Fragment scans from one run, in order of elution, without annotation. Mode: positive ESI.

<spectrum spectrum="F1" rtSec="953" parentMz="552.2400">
<mz>70.0693 181.0997 231.1011 234.0821 262.0784 324.1722 409.1400 424.1854 492.0876 516.2785 534.1896 552.2457</mz>
<relInt>7 1 5 17 2 2 9 4 7 10 5 100</relInt>
</spectrum>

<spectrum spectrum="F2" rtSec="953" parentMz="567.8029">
<mz>70.0690 72.0810 86.0989 181.0985 209.0896 209.1049 226.1134 240.1045 257.1283 263.1410 264.1375 280.1581 308.1450 320.1131 354.1696 355.1695 360.1666 360.1900 361.2024 365.1428 393.2375 451.2187</mz>
<relInt>13 11 10 14 13 8 5 14 9 64 23 6 6 13 56 46 7 100 29 7 60 15</relInt>
</spectrum>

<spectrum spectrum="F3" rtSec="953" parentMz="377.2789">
<mz>67.0550 72.0848 107.0788 121.1030 123.0833 131.0795 165.0670 185.0937 261.1688 271.1674 359.1365 359.2047 359.3072 360.2359 377.2773</mz>
<relInt>8 4 2 12 16 5 6 13 8 23 13 18 7 27 100</relInt>
</spectrum>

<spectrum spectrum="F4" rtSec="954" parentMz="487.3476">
<mz>112.0871 158.0922 175.1285 264.1571 316.1619 329.2125 362.1784 369.2568 397.2175 451.3312 469.2364 469.2564 469.3115 469.3329 487.3500</mz>
<relInt>2 7 8 3 5 4 4 12 1 4 5 3 3 6 100</relInt>
</spectrum>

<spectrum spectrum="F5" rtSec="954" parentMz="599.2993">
<mz>70.0677 84.0419 86.0985 115.0840 115.0941 136.0720 198.1138 209.0917 226.1134 233.1279 261.1095 263.1357 278.1563 451.2288 486.2462 488.2461 581.2236 581.2475 599.3020</mz>
<relInt>52 8 3 5 6 14 17 9 51 25 10 100 20 28 45 26 7 21 40</relInt>
</spectrum>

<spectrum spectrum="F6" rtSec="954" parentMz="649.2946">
<mz>147.1001 213.1178 213.1311 377.1479 410.1927 410.2067 521.2222 631.2537</mz>
<relInt>18 21 11 21 49 100 11 49</relInt>
</spectrum>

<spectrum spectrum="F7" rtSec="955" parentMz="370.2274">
<mz>131.0834 170.0428 188.0283 235.1324 247.1641 262.0714</mz>
<relInt>55 41 22 73 100 77</relInt>
</spectrum>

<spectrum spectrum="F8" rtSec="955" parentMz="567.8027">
<mz>70.0658 86.0979 185.1626 208.1102 209.0881 226.1146 227.1135 243.1367 263.1280 263.1452 264.1369 354.1722 355.1673 355.1850 359.0306 360.1859 361.1983 393.2318 393.2513 394.2479 421.2401 422.2241</mz>
<relInt>16 17 34 18 15 44 13 13 37 28 16 69 21 26 12 100 100 9 58 49 19 10</relInt>
</spectrum>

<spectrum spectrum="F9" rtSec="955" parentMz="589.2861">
<mz>70.0654 229.1537 252.0996 265.1256 380.1391 589.2834</mz>
<relInt>10 18 9 10 8 100</relInt>
</spectrum>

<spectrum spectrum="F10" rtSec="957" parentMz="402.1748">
<mz>70.0673 84.0466 86.0992 93.0685 103.0532 120.0813 181.0984 194.1192 207.0995 209.0894 291.1776 328.1124 338.1527 384.2073</mz>
<relInt>58 25 6 4 9 100 65 89 8 48 3 5 5 12</relInt>
</spectrum>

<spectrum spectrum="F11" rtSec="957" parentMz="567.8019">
<mz>70.0704 84.0482 86.0992 182.1038 209.0872 209.1017 226.1157 227.1245 243.1405 263.1352 263.1493 264.1443 280.1576 292.1308 354.1714 360.1864 360.2011 361.1931 382.1788 393.2541 394.2581 421.2432</mz>
<relInt>32 11 13 21 11 21 32 15 12 28 41 30 34 10 18 100 18 84 11 75 34 16</relInt>
</spectrum>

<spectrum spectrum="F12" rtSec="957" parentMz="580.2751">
<mz>70.0627 86.0969 120.0754 132.0798 211.1423 233.1625 233.1759 261.1675 416.1277 421.1832 467.1746 467.2073 534.1979 534.2517 562.2278</mz>
<relInt>5 20 77 12 24 41 25 52 11 100 88 47 38 75 51</relInt>
</spectrum>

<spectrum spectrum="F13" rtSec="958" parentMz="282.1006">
<mz>56.9708 79.0530 86.0964 91.0582 134.0594 153.0243 167.0364 193.0459 193.0542 205.0492 205.0603 223.0612 236.1278 240.1043 241.0772 259.0814</mz>
<relInt>19 3 13 7 36 4 60 5 14 15 5 100 11 11 56 22</relInt>
</spectrum>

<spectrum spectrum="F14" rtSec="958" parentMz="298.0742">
<mz>70.9557 72.9357 91.0514 93.0725 103.0538 128.9592 138.9842 140.9565 150.9799 155.0570 167.0760 183.0103 208.0154 221.0189 237.0265 239.0381 248.9895 249.9903 257.0461 266.0128 275.0613 282.0495</mz>
<relInt>16 8 8 6 8 7 7 19 8 5 11 63 21 9 6 71 10 51 18 56 10 100</relInt>
</spectrum>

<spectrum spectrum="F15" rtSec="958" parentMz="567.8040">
<mz>70.0665 72.0840 84.0463 86.0980 166.0793 181.1101 198.1236 226.1160 263.1415 264.1288 264.1429 294.1312 337.1502 354.1736 360.1869 361.1854 393.2438 467.2633</mz>
<relInt>49 17 12 14 4 18 18 44 100 11 50 6 30 67 56 71 29 42</relInt>
</spectrum>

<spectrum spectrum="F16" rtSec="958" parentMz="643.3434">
<mz>70.0657 147.0746 213.0887 213.1175 227.1043 244.1297 253.1359 301.1321 397.1215 488.2612 525.1996 530.1669</mz>
<relInt>17 15 4 4 13 100 13 10 44 46 51 6</relInt>
</spectrum>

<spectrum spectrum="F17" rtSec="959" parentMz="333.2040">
<mz>67.0571 109.0998 121.0597 127.0576 129.0723 131.0818 135.0900 142.0763 143.0874 157.0977 169.1048 175.1050 198.0997 199.1081 223.0688 241.1606 269.1783 269.1994 289.1833</mz>
<relInt>21 35 9 28 19 29 29 20 50 63 11 100 47 59 38 13 55 14 14</relInt>
</spectrum>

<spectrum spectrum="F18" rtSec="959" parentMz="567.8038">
<mz>70.0624 70.0679 72.0855 84.0463 86.0925 198.1236 208.1050 209.0895 226.1048 226.1210 263.1349 264.1414 281.1640 354.1679 354.1823 355.1740 360.1687 360.1917 361.2014 394.2694 467.2559</mz>
<relInt>6 8 14 5 5 7 7 15 8 23 31 31 13 14 43 21 14 100 14 15 22</relInt>
</spectrum>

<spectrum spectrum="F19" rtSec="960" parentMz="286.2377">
<mz>59.0536 69.0716 70.0647 87.0477 95.0907 105.0729 137.0256 154.0516 155.0358 158.1005 172.0562 188.1115 222.1117 222.1801 222.1864 240.1145 240.1286 240.1886 240.2059 268.2220 268.2407 286.2362</mz>
<relInt>9 30 21 11 7 12 99 62 24 14 83 16 43 29 17 39 62 42 18 100 31 94</relInt>
</spectrum>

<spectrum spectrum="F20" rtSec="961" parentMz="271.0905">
<mz>55.0586 70.0699 86.0991 93.0725 153.0148 165.0661 201.0152 207.0160 225.0826 243.0592 251.0529 265.0478 269.0456</mz>
<relInt>12 14 26 5 27 21 35 36 100 17 26 27 36</relInt>
</spectrum>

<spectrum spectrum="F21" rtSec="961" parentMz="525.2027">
<mz>188.0498 263.0721 293.1159 311.1039 337.1194 437.1713 481.2141 489.2133 507.2103 525.2014</mz>
<relInt>2 11 6 2 4 5 35 10 8 100</relInt>
</spectrum>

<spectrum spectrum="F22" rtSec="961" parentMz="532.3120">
<mz>70.0654 86.1004 155.0668 183.0597 263.1387 358.1610 532.3110</mz>
<relInt>24 6 4 37 100 34 7</relInt>
</spectrum>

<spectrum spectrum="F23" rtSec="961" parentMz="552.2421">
<mz>84.0464 86.0942 120.0801 166.0847 186.0957 231.1065 231.1226 240.1362 245.1992 259.1115 288.1417 294.1476 316.1242 359.1703 387.1494 387.1688 387.1916</mz>
<relInt>8 6 32 52 11 25 10 3 10 100 19 17 69 72 9 37 9</relInt>
</spectrum>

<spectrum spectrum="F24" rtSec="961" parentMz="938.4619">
<mz>147.0765 147.0916 183.1424 217.1327 229.1567 240.1004 338.1263 338.1407 355.1675 438.1935 466.1877 466.2166 473.2545 563.2490 682.2910 682.3196 682.3681 710.2464 710.3141 920.4423 930.0366 938.4625</mz>
<relInt>3 4 3 5 33 11 5 7 14 10 47 7 7 26 12 20 5 3 100 4 14 79</relInt>
</spectrum>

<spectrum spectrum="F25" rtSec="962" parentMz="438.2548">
<mz>235.1498 291.0981 420.1576 438.2585</mz>
<relInt>4 18 27 100</relInt>
</spectrum>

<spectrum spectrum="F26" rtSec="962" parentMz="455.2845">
<mz>72.0810 86.1004 129.0667 137.0995 231.1628 231.1782 296.1947 411.1977 437.2699</mz>
<relInt>37 15 9 37 18 12 41 81 100</relInt>
</spectrum>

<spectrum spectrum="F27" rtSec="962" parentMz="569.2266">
<mz>137.0598 144.0844 158.0981 168.0762 185.1070 230.1334 241.0988 252.1233 259.1065 279.1173 280.1262 316.1385 324.1391 341.1611 432.1533 452.2009 454.2498 482.1715 482.2069 525.2424 551.1528 569.2219</mz>
<relInt>4 5 8 6 24 5 13 5 5 5 9 5 4 40 6 8 27 7 7 14 7 100</relInt>
</spectrum>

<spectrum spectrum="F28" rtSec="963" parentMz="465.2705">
<mz>70.0659 86.0935 97.1044 137.1044 144.1020 204.1005 257.1755 257.1870 317.1140 447.1238</mz>
<relInt>22 22 2 6 100 4 12 52 13 26</relInt>
</spectrum>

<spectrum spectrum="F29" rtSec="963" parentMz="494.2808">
<mz>144.1063 184.0735 330.1361 448.1689 476.2368</mz>
<relInt>12 100 36 83 43</relInt>
</spectrum>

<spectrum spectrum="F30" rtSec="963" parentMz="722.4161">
<mz>73.0646 86.0938 140.0833 186.0606 235.1118 350.0979 379.1766 396.2010 424.2223 481.2469 686.1773 694.4311 704.4113</mz>
<relInt>43 47 60 35 39 24 49 50 78 28 99 100 34</relInt>
</spectrum>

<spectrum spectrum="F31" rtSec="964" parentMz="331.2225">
<mz>80.9780 86.0891 86.0968 98.0947 98.9854 131.0897 138.0875 139.0586 142.0778 144.1005 144.1214 153.0708 160.1293 176.9933 183.1182 195.0515 198.0891 199.0929 295.0201 313.0394 313.1639 313.1823</mz>
<relInt>6 6 17 19 32 7 10 7 18 100 7 8 13 14 8 9 11 24 11 7 67 11</relInt>
</spectrum>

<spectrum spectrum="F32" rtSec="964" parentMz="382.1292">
<mz>110.0625 121.0318 146.0602 147.0465 152.0646 154.0598 158.0622 160.1128 174.0429 174.0928 180.0782 187.0975 188.0777 199.0721 214.0850 215.0909 216.0974 244.0979 264.1005 314.1028 336.1222 382.1320</mz>
<relInt>4 6 4 4 4 4 9 5 4 3 4 2 13 4 5 10 19 100 5 4 11 49</relInt>
</spectrum>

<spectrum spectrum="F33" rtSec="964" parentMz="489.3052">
<mz>70.0671 86.0957 120.0796 144.1047 183.1523 211.1349 211.1544 217.1369 227.1850 229.1557 245.1273 245.1845 265.1428 289.1772 342.2411 358.2167 432.6767 471.2407 489.3013</mz>
<relInt>48 13 37 34 38 10 3 30 3 100 45 22 6 12 22 10 15 4 99</relInt>
</spectrum>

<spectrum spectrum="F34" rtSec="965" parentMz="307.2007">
<mz>86.0983 91.0560 93.0709 103.0520 120.0795 149.0964 173.1077 177.0874 177.0994 194.1190 218.0876 245.1215</mz>
<relInt>49 10 3 15 100 8 18 13 13 70 10 5</relInt>
</spectrum>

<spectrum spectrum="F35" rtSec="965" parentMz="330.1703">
<mz>73.0311 99.0434 128.0584 151.0596 152.0559 153.0931 169.0844 183.0806 198.0903 224.1037 229.0113 239.1125 259.1631 294.2486 311.1696 312.1567</mz>
<relInt>3 3 2 2 3 3 3 3 72 4 4 4 4 2 5 100</relInt>
</spectrum>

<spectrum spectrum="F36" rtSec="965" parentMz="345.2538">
<mz>74.0618 77.0428 79.0560 86.0952 91.0540 120.0779 149.0740 151.0842 153.0696 156.0737 158.1176 159.1162 161.0965 170.0956 182.0942 185.0963 198.0857 228.9294 271.1362 273.1844 317.1466 317.1617</mz>
<relInt>14 14 7 22 11 9 10 7 15 7 25 10 10 23 5 16 100 12 19 20 35 21</relInt>
</spectrum>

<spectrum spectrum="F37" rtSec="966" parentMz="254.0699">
<mz>54.9896 56.9655 71.9549 81.0029 81.0353 98.9758 109.0335 153.0260 213.0475</mz>
<relInt>4 20 15 13 10 100 8 45 5</relInt>
</spectrum>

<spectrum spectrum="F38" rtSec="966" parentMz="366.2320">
<mz>91.0474 131.0753 139.0371 164.0667 208.0938 209.1027 252.1188 252.1356 253.1235 255.1812 267.1748 285.1739 348.1933 348.2217 366.2352</mz>
<relInt>4 6 7 2 3 3 12 3 22 9 3 6 10 14 100</relInt>
</spectrum>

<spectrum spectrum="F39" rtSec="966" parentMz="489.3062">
<mz>69.0716 70.0675 72.0829 84.0489 86.0970 120.0830 144.1055 153.0688 166.0854 183.1169 183.1446 183.1507 211.1443 217.1250 217.1377 229.1490 245.1233 261.1512 279.1710 315.1167 342.2443</mz>
<relInt>3 100 3 6 51 90 51 17 40 19 14 35 27 23 23 85 70 25 23 6 73</relInt>
</spectrum>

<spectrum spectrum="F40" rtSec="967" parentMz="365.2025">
<mz>91.0494 98.9824 137.1010 139.0326 144.1037 183.1165 191.0242 223.1046 234.1057 236.0899 252.1183 252.1524 347.1423</mz>
<relInt>2 6 5 12 10 3 9 3 16 3 100 7 24</relInt>
</spectrum>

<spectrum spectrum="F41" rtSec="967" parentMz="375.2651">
<mz>79.0574 81.0689 98.9744 105.0700 129.0660 157.0712 159.9443 173.0967 175.0775 185.0993 201.0124 213.1021 261.0296 269.1447 281.0517 287.1638 294.1762 340.2346 357.0707 358.2250 359.0495 359.0883</mz>
<relInt>27 27 30 46 39 28 29 50 70 41 32 44 49 56 51 38 52 42 29 100 57 43</relInt>
</spectrum>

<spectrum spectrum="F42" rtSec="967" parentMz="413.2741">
<mz>70.0677 84.0424 86.0958 129.0634 144.1019 197.1311 223.1289 325.1333 331.1846 368.2132 395.2678 395.2888</mz>
<relInt>17 2 4 4 100 22 7 2 6 25 7 5</relInt>
</spectrum>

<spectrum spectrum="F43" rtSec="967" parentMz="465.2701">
<mz>70.0673 86.0945 86.1033 144.1015 209.0944 257.1748 257.1904</mz>
<relInt>40 6 5 100 13 21 47</relInt>
</spectrum>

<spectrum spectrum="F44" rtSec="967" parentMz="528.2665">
<mz>137.0680 198.1470 233.1238 252.1020 252.1252 298.0569 319.1978 364.2197 365.2018 372.9712 372.9957 528.2678</mz>
<relInt>2 2 1 3 15 4 12 1 23 1 1 100</relInt>
</spectrum>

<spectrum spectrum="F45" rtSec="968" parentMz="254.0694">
<mz>56.9659 71.9505 72.0840 98.9766 140.0715 153.0219 154.0674</mz>
<relInt>6 12 2 100 6 61 7</relInt>
</spectrum>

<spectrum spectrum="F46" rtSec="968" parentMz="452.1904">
<mz>107.0444 149.0603 174.0691 181.0616 209.0639 221.0557 233.0739 233.0869 237.0874 237.1113 265.0890 293.2014 297.1031 297.1147 307.0911 325.0962 325.1107 357.1228 357.1426 406.1578 406.1810 452.1884</mz>
<relInt>16 42 25 16 17 23 100 24 30 24 69 26 43 46 41 87 80 44 15 47 74 98</relInt>
</spectrum>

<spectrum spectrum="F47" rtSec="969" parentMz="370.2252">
<mz>70.0627 144.0938 144.1010 145.1051 165.0896 168.0732 257.1837 335.1697 370.2224</mz>
<relInt>15 5 26 5 3 8 19 4 100</relInt>
</spectrum>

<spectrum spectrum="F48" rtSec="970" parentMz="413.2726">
<mz>70.0686 86.1043 129.0627 144.0648 144.1016 197.1069 197.1287 301.1471 368.2198 377.2735 395.2286</mz>
<relInt>12 6 7 4 100 2 17 11 37 9 9</relInt>
</spectrum>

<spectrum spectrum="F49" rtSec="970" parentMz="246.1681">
<mz>55.9333 69.0682 70.0695 79.0537 84.0775 86.0994 91.0596 115.0600 123.0101 159.0104 200.0992 205.0827 228.1188</mz>
<relInt>5 6 39 26 26 100 14 62 8 86 20 41 87</relInt>
</spectrum>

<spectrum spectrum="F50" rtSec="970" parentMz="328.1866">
<mz>72.9410 81.0697 84.0425 86.0945 98.9824 111.0454 122.1063 152.0602 153.0672 166.1194 168.0595 169.0929 176.1159 183.1185 193.1142 194.0581 207.0224 207.8232 211.1388 221.0836 234.0475 274.1834</mz>
<relInt>5 5 21 5 17 12 25 67 14 22 15 30 30 54 16 12 25 25 100 9 26 38</relInt>
</spectrum>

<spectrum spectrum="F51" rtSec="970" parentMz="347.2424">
<mz>67.0575 79.0562 81.0735 93.0663 95.0903 105.0694 107.0844 109.0650 131.0880 143.0883 159.1212 163.1164 169.1199 173.1256 177.1363 185.1198 187.1567 203.1029 207.1369 230.1260 275.2055 293.1992</mz>
<relInt>37 18 27 19 51 39 42 24 46 18 35 26 26 20 47 92 21 36 43 23 100 60</relInt>
</spectrum>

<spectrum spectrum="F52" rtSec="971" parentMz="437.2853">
<mz>69.0723 96.0455 209.0692 239.0429 294.1678 299.1252 317.1293 365.1429 437.2874</mz>
<relInt>5 6 23 20 16 11 17 12 100</relInt>
</spectrum>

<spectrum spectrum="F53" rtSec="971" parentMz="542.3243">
<mz>126.0218 127.0334 170.0716 171.0281 177.0527 182.0820 185.0993 186.1041 249.1423 360.1737 421.2202 498.3310 542.3324</mz>
<relInt>4 12 3 3 3 2 26 5 5 6 6 100 11</relInt>
</spectrum>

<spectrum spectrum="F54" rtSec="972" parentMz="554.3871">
<mz>70.0673 86.0958 86.1024 183.1508 211.1399 213.1569 310.2047 324.2233 423.2896 423.3039 423.3169 536.2396</mz>
<relInt>29 6 9 42 100 5 23 62 81 13 7 30</relInt>
</spectrum>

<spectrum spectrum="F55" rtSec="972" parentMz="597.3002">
<mz>70.0610 86.0955 158.0948 185.0976 208.0990 226.1134 298.1909 353.1740 381.2340 381.2478 389.1945 395.1852 409.2401 508.2789 508.3187 597.3069</mz>
<relInt>7 37 25 24 13 13 80 33 26 17 9 79 67 30 100 43</relInt>
</spectrum>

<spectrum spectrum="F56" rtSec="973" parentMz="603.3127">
<mz>86.0978 183.1174 229.1645 245.1691 387.2047 433.2113 444.2384 490.2145 490.2427 603.3187</mz>
<relInt>8 14 6 3 4 16 6 9 16 100</relInt>
</spectrum>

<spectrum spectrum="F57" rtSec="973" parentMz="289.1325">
<mz>98.9785 140.0485 153.0609 159.0931 167.0550 168.0641 169.0723 197.0632 197.0752 198.0778 229.0790 244.1151 254.0788 255.0773 256.0959 269.1023 269.1167 270.1055 270.1165 271.1193 289.1310</mz>
<relInt>3 9 3 8 22 4 19 26 26 21 5 12 5 4 27 11 4 4 3 100 26</relInt>
</spectrum>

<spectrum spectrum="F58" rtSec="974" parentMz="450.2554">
<mz>57.0746 139.0379 238.1040 252.1205 337.1691 351.1913 450.2512</mz>
<relInt>1 1 19 3 23 7 100</relInt>
</spectrum>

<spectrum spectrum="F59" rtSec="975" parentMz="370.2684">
<mz>70.0678 95.0887 160.1260 257.1762 257.1888 352.2143</mz>
<relInt>49 12 21 100 23 12</relInt>
</spectrum>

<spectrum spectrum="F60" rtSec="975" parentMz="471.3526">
<mz>69.0749 86.0977 98.9751 199.1787 227.1732 245.1824 245.2010 277.0569 313.1183 340.2539</mz>
<relInt>5 62 2 100 66 71 18 7 8 28</relInt>
</spectrum>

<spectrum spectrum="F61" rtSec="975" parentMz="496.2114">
<mz>98.9726 202.1185 219.0423 293.2088 367.0849 496.2181</mz>
<relInt>2 9 7 11 9 100</relInt>
</spectrum>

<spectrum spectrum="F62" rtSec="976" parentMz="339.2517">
<mz>98.9733 121.0993 129.0739 130.9873 130.9976 131.0061 135.1154 191.0242 201.1675 219.0298 255.1350 321.2395 339.2539</mz>
<relInt>30 7 8 8 8 17 16 100 14 5 21 24 19</relInt>
</spectrum>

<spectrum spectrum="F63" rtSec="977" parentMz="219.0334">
<mz>54.9957 91.0527 98.9768 115.0591 128.0585 129.0698 136.9325 151.0865 157.1119 201.1258 203.1439</mz>
<relInt>8 17 100 15 4 12 21 18 27 38 15</relInt>
</spectrum>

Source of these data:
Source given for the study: vinegar
MS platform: Agilent 5977B,  TripleTOF5600
Material: commercial vinegar
Study: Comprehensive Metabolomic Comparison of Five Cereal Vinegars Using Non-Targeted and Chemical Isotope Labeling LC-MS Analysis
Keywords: GC-MS, LC-MS
